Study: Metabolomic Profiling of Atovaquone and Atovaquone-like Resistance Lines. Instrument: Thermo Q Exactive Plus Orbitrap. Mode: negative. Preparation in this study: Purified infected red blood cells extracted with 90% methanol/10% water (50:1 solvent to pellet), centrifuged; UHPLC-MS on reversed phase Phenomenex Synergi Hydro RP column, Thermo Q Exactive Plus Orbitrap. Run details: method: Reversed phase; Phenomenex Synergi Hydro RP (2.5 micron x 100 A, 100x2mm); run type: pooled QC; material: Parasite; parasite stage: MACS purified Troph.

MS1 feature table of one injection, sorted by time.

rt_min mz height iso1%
13.99 157.051 1.9e5 -
13.99 199.098 1.5e5 -
14.00 377.136 2.8e5 18
14.00 144.045 1.4e5 -
14.02 205.072 2.1e5 -
14.03 233.103 1.4e5 -
14.03 327.027 1.1e5 -
14.05 158.082 6.4e5 -
14.05 182.989 3.9e5 -
14.05 188.982 3.6e5 -
14.05 185.043 2.1e5 -
14.08 272.114 5.2e5 13
14.08 272.223 1.7e5 17
14.08 233.103 1.5e5 -
14.09 228.124 4.2e5 11
14.09 211.098 2.0e5 15
14.10 410.027 4.6e5 11
14.10 215.176 3.7e5 13
14.10 368.242 2.5e5 20
14.10 305.081 1.7e5 -
14.10 340.213 9.6e4 -
14.11 268.119 5.6e5 13
14.11 305.023 1.1e5 -
14.12 212.166 2.3e5 -
14.12 322.216 1.3e5 -
14.12 197.080 1.2e5 -
14.12 200.093 1.0e5 -
14.12 348.257 1.0e5 -
14.13 392.264 9.3e4 -
14.14 127.001 3.8e5 -
14.14 327.038 1.1e5 -
14.15 299.006 3.3e5 -
14.15 224.056 2.7e5 10
14.15 251.051 2.2e5 -
14.15 329.281 2.0e5 18
14.15 198.077 1.8e5 -
14.15 319.097 1.2e5 -
14.15 155.033 1.1e5 -
14.15 128.080 9.1e4 -
14.18 129.056 7.1e5 6
14.18 179.083 9.4e4 -
14.19 237.074 3.0e5 10
14.19 259.166 1.9e5 -
14.19 726.242 1.2e5 29
14.19 261.096 1.1e5 -
14.21 362.617 1.3e5 -
14.22 226.145 5.6e5 13
14.22 264.137 9.5e4 -
14.23 223.020 5.0e5 7
14.23 251.111 1.8e5 -
14.24 170.119 4.2e5 11
14.25 306.048 2.6e5 -
14.25 217.072 2.6e5 11
14.26 230.530 1.8e5 -
14.26 457.603 1.2e5 42
14.27 224.129 1.5e5 -
14.28 462.067 5.5e5 15
14.29 327.027 2.2e5 -
14.29 391.209 1.7e5 -
14.31 188.093 1.5e5 -
14.31 204.124 9.1e4 -
14.32 232.155 4.1e5 14
14.32 445.032 1.3e5 -
14.33 224.056 5.1e5 13
14.34 136.077 4.5e5 -
14.34 313.129 3.1e5 17
14.34 401.339 3.0e5 23
14.34 187.061 2.3e5 -
14.34 194.046 1.1e5 -
14.35 718.306 3.0e5 45
14.35 138.020 2.3e5 -
14.35 453.213 1.9e5 22
14.35 300.182 1.5e5 -
14.35 203.033 1.4e5 -
14.35 286.166 1.2e5 -
14.35 240.051 9.4e4 -
14.35 469.208 9.4e4 -
14.35 418.030 9.3e4 -
14.36 443.229 5.5e5 25
14.36 419.171 4.7e5 24
14.36 512.323 3.4e5 30
14.36 401.182 3.2e5 25
14.36 323.131 1.9e5 -
14.36 584.381 1.7e5 -
14.36 373.150 1.5e5 -
14.37 334.115 6.7e5 5
14.37 123.618 3.2e5 -
14.37 439.159 3.1e5 18
14.37 595.276 1.3e5 -
14.37 387.166 1.2e5 -
14.38 163.061 5.8e5 -
14.38 244.155 2.6e5 -
14.38 427.197 1.4e5 -
14.39 603.262 1.6e5 41
14.40 369.590 2.7e5 -
14.40 164.035 1.2e5 -
14.40 280.132 9.8e4 -
14.40 284.150 9.7e4 -
14.41 302.161 1.8e5 -
14.41 169.062 1.2e5 -
